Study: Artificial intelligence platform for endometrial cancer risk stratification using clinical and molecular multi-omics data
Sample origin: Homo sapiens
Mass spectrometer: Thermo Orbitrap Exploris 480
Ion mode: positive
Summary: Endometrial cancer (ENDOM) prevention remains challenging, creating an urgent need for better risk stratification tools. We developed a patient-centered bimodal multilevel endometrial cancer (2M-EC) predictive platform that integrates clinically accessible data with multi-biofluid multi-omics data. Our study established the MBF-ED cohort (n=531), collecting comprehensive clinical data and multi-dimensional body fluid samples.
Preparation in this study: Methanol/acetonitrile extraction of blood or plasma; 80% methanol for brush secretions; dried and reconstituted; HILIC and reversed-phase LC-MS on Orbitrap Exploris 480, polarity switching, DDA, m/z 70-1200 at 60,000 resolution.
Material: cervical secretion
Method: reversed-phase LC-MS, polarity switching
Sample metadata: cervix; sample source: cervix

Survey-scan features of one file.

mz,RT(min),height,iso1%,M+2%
230.096,0.78,5.5e6,-,-
371.101,0.78,4.9e6,31,19
204.123,0.79,1.4e8,10,1
102.128,0.79,8.6e6,-,-
146.092,0.79,4.3e6,-,-
512.237,0.82,1.3e7,-,-
511.986,0.82,1.0e7,60,-
86.097,0.83,4.7e7,6,-
137.046,0.83,4.0e7,5,4
132.102,0.83,3.1e7,7,-
268.104,0.83,2.9e7,12,-
218.139,0.83,2.0e7,12,-
169.036,0.83,1.3e7,-,-
135.003,0.83,1.2e7,-,-
136.062,0.83,8.8e6,7,-
159.028,0.83,7.9e6,-,-
182.081,0.83,7.8e6,10,-
129.052,0.83,6.5e6,-,-
307.084,0.83,6.3e6,24,-
132.138,0.83,4.6e6,-,-
165.055,0.83,4.4e6,-,-
229.155,0.83,4.4e6,10,-
136.076,0.83,4.3e6,-,-
126.022,0.84,5.4e6,-,-
86.060,0.87,1.1e7,5,-
175.119,0.93,6.8e6,7,-
79.018,0.94,8.0e6,-,-
70.013,0.94,4.5e6,-,-
114.066,0.96,1.1e7,5,-
98.975,1.10,1.1e7,-,-
98.975,1.18,1.5e7,-,-
98.975,1.24,1.5e7,-,-
79.018,1.24,6.6e6,-,-
142.035,1.26,7.2e6,4,16
137.046,1.30,5.1e6,6,-
307.083,1.30,4.3e6,22,-
98.975,1.41,1.6e7,-,-
79.018,1.41,6.8e6,-,-
98.975,1.48,1.6e7,-,-
86.060,1.57,1.0e7,-,-
86.060,1.60,1.8e7,4,-
137.046,1.60,6.0e6,7,-
123.055,1.61,6.5e6,7,-
291.070,1.61,6.0e6,11,-
173.079,1.61,5.3e6,8,-
98.975,1.68,1.7e7,-,-
120.081,1.70,1.6e7,12,-
166.086,1.72,1.4e7,9,-
98.975,1.77,1.7e7,-,-
116.986,1.77,5.0e6,-,-
98.975,1.88,1.6e7,-,-
98.975,2.05,1.6e7,-,-
98.975,2.32,1.5e7,-,-
371.101,2.32,4.3e6,-,-
98.975,2.42,1.5e7,-,-
98.975,2.53,1.5e7,-,-
98.975,2.77,1.5e7,-,-
98.975,3.00,1.4e7,-,-
98.975,3.15,1.3e7,-,-
98.975,3.23,1.3e7,-,-
79.018,3.26,4.8e6,-,-
268.104,3.27,1.1e7,12,1
155.974,3.29,2.2e7,-,-
79.018,3.33,4.9e6,-,-
98.975,3.35,1.1e7,-,-
173.985,3.38,8.9e6,-,-
130.159,3.39,4.9e6,11,-
512.237,3.42,9.3e6,-,-
511.986,3.42,8.8e6,60,-
682.312,3.42,6.5e6,100,-
79.018,3.45,5.6e6,-,-
188.071,3.47,1.2e7,13,-
268.105,3.49,5.8e6,10,-
98.975,3.51,1.1e7,-,-
246.170,3.54,1.3e7,13,-
261.131,3.57,6.8e6,9,-
305.157,3.71,5.3e6,13,-
283.175,3.71,4.6e6,14,-
79.018,3.77,4.8e6,-,-
327.201,3.83,5.0e6,14,-
349.183,3.83,4.7e6,15,-
344.228,3.83,4.4e6,17,-
362.151,3.86,1.1e7,19,2
118.123,3.87,6.0e6,-,-
102.128,3.88,8.4e6,-,-
213.110,3.89,4.7e6,10,-
388.254,3.91,7.6e6,19,-
393.209,3.91,4.5e6,18,-
98.975,3.96,1.0e7,-,-
570.805,3.97,7.5e6,40,-
118.123,3.97,7.0e6,-,-
760.403,3.97,6.6e6,119,-
570.554,3.97,5.7e6,82,-
456.845,3.97,5.2e6,-,-
456.645,3.97,4.8e6,7,-
432.280,4.00,9.9e6,19,-
79.018,4.02,5.1e6,-,-
828.088,4.03,2.5e7,5,-
993.505,4.03,2.4e7,14,-
993.705,4.03,2.2e7,6,-
